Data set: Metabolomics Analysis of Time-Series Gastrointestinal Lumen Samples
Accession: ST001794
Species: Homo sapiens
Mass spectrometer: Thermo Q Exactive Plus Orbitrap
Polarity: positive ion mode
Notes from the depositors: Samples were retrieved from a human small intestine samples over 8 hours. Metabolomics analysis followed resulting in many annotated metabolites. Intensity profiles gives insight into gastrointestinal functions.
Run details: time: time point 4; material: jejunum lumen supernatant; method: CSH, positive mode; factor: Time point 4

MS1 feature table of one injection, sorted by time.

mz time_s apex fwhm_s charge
480.3106 57 2.3e5 6 1
421.2924 58 1.5e5 4 1
311.1653 58 1.1e5 2 -
280.2646 58 1.6e5 10 -
219.1962 59 1.5e5 4 -
293.2123 59 1.3e5 6 -
214.0747 59 3.5e5 25 -
506.3267 59 1.3e5 6 1
214.0357 60 3.9e5 7 -
196.1810 60 1.6e5 22 -
198.1968 60 1.2e5 9 -
200.2017 60 2.0e5 3 -
384.3123 60 1.4e5 6 -
258.2440 60 1.4e5 4 -
316.2860 60 1.2e5 5 -
573.3062 61 2.3e5 4 1
198.1775 61 2.2e5 9 -
555.2950 61 2.1e5 4 1
1009.6278 62 6.1e5 3 1
532.2823 62 4.3e5 4 1
584.2968 62 3.9e5 5 1
1083.6447 62 3.8e5 2 1
142.0828 62 2.9e5 4 -
578.2791 62 2.0e5 5 -
142.0863 62 2.0e5 4 -
652.2896 62 2.0e5 2 -
242.1218 62 1.9e5 27 -
606.2982 62 1.7e5 3 -
658.3114 62 1.6e5 3 -
574.2669 62 1.5e5 4 -
552.3793 62 1.2e5 3 -
446.3282 62 1.2e5 4 -
123.5818 63 6.2e5 5 -
315.1969 63 3.3e5 4 -
123.8298 63 2.2e5 4 -
512.3373 63 1.8e5 4 -
123.8326 63 1.6e5 5 -
987.6447 63 1.6e5 2 -
422.3284 63 2.7e5 6 -
494.5295 63 2.4e5 4 -
702.3774 63 1.1e5 4 -
386.3278 64 3.2e5 4 -
267.1730 64 3.0e5 4 -
1133.6576 64 1.3e5 4 -
1059.6434 64 5.2e5 4 1
329.3174 64 2.7e5 4 -
388.2132 64 2.1e5 2 -
490.3545 64 1.8e5 3 -
369.3490 64 1.8e5 3 -
163.0759 64 1.3e5 4 -
135.1021 65 6.9e5 11 -
537.3049 65 3.5e5 4 1
1037.6572 65 3.5e5 3 1
358.2963 65 2.8e5 4 -
1013.6606 65 2.8e5 3 1
701.3750 65 2.6e5 4 -
437.3504 65 7.8e5 4 1
136.0861 65 6.3e5 3 -
1035.6431 65 6.0e5 4 1
1109.6603 65 5.5e5 3 1
696.4187 65 4.9e5 4 1
532.3497 65 4.9e5 4 1
214.1061 65 3.7e5 24 -
634.3121 65 3.0e5 4 1
461.3501 65 3.0e5 4 1
604.2944 65 2.5e5 4 -
136.3336 65 2.5e5 3 -
628.2932 65 2.1e5 2 -
136.3368 65 1.9e5 3 -
125.0002 65 1.6e5 4 -
231.1231 65 1.3e5 3 -
1063.6751 65 7.9e5 3 1
1039.6767 65 6.5e5 3 1
130.3336 65 3.9e5 4 -
520.1168 65 3.5e5 4 1
130.3367 65 2.9e5 4 -
582.2981 65 2.7e5 4 -
304.1814 65 2.3e5 4 -
353.2701 65 2.1e5 2 -
558.2974 66 5.3e5 4 1
610.3120 66 4.4e5 4 -
214.1447 66 3.0e5 6 -
142.0043 66 2.9e5 30 -
564.3795 66 1.5e5 2 -
539.3147 66 1.4e5 4 -
416.3383 67 1.2e5 3 -
678.2992 67 1.1e5 3 -
347.2441 67 6.2e5 3 1
214.1472 67 5.1e5 17 -
600.2829 67 1.5e5 4 -
214.1174 67 1.1e5 3 -
369.2262 68 3.6e5 3 1
376.2261 68 2.0e5 3 -
313.1446 69 5.6e5 3 1
331.1682 69 2.7e5 3 -
335.1267 69 2.2e5 3 -
279.2331 69 1.4e5 6 -
149.0239 69 4.3e5 4 -
436.3436 69 2.2e5 4 -
485.2895 69 2.1e5 5 -
151.0971 69 1.9e5 19 -
572.2954 69 1.4e5 3 -
226.9521 69 1.2e5 3 -
120.5790 69 2.4e5 4 -
701.3742 69 1.8e5 4 1
120.5817 69 1.5e5 4 -
582.2979 69 1.3e5 3 -
228.1058 69 1.2e5 5 -
350.2678 69 1.1e5 4 -
312.2546 69 1.0e5 3 -
328.2858 70 6.6e5 4 1
537.3049 70 1.4e5 2 -
277.2173 70 4.9e5 4 1
214.0347 70 4.9e5 10 -
696.4188 70 2.9e5 4 1
592.3400 70 2.9e5 3 1
198.1774 70 2.5e5 16 -
269.2484 70 1.4e5 5 -
610.3119 71 7.6e5 5 1
520.1285 71 5.3e5 3 1
1023.6430 71 3.9e5 2 1
1085.6592 71 3.7e5 3 1
520.5474 71 2.8e5 3 -
242.2851 71 2.5e5 3 -
678.2994 71 1.8e5 4 -
550.3063 71 1.7e5 3 -
135.5784 71 1.6e5 4 -
1035.6426 71 1.6e5 1 -
1039.6780 71 7.3e5 3 1
130.3336 71 4.7e5 4 -
130.3367 71 3.3e5 4 -
539.3151 71 2.8e5 3 2
502.3304 71 2.2e5 2 -
801.9911 71 2.2e5 3 2
564.3792 71 2.1e5 3 -
626.2773 71 1.5e5 3 -
740.2691 71 1.4e5 5 -
604.2939 72 3.6e5 4 -
196.1811 72 1.6e5 16 -
295.2279 72 7.5e5 5 1
466.2942 72 6.8e5 4 1
520.5666 72 3.5e5 5 1
600.2831 72 2.1e5 3 1
578.3954 72 1.7e5 4 -
1129.6457 72 1.4e5 3 -
538.4599 72 1.4e5 5 -
135.5815 72 1.2e5 4 -
397.2961 73 3.3e5 4 -
318.3015 73 3.2e5 4 -
442.3544 73 2.2e5 5 1
634.4548 73 1.2e5 3 -
502.3757 73 7.4e5 4 1
546.4019 73 7.0e5 4 1
458.3495 73 6.6e5 5 1
500.2770 73 3.6e5 3 1
590.4288 73 3.6e5 3 1
441.3226 73 2.9e5 4 -
386.3278 73 2.5e5 3 1
486.3807 73 1.8e5 2 -
605.2970 73 1.3e5 5 -
414.3227 73 1.2e5 4 -
143.1547 73 1.1e5 3 -
522.2587 74 1.7e5 3 -
419.2783 74 1.5e5 4 -
304.1810 74 1.2e5 4 -
141.1391 74 1.0e5 13 -
279.1602 74 6.5e5 4 1
324.2181 74 6.0e5 4 1
399.2522 74 1.6e5 3 -
463.3043 74 1.1e5 3 -
135.1020 74 6.2e5 11 -
301.1419 74 2.9e5 3 -
356.9107 75 1.2e5 5 -
258.2802 75 7.1e5 4 1
472.3440 75 2.6e5 4 1
214.1094 75 2.1e5 11 -
196.1787 75 1.4e5 12 -
196.1598 75 1.3e5 3 -
336.3120 76 5.5e5 3 1
413.3500 76 1.9e5 4 -
136.5867 77 2.9e5 3 -
636.3271 77 2.4e5 3 -
136.5901 77 1.8e5 3 -
584.3134 77 1.5e5 3 -
530.3237 78 6.0e5 3 1
1063.6746 78 2.5e5 2 1
488.2764 78 4.8e5 4 1
124.0829 78 4.5e5 4 -
184.0740 78 2.7e5 4 -
478.3315 78 1.1e5 3 -
332.3325 78 1.1e5 2 -
1013.6585 79 3.6e5 2 1
586.3114 79 3.6e5 4 1
124.0859 79 3.0e5 3 -
534.2978 79 2.8e5 3 1
580.2941 79 1.6e5 3 -
124.3337 79 1.2e5 3 -
510.2588 79 2.1e5 4 1
166.0981 79 1.0e5 8 -
282.2802 80 4.8e5 3 1
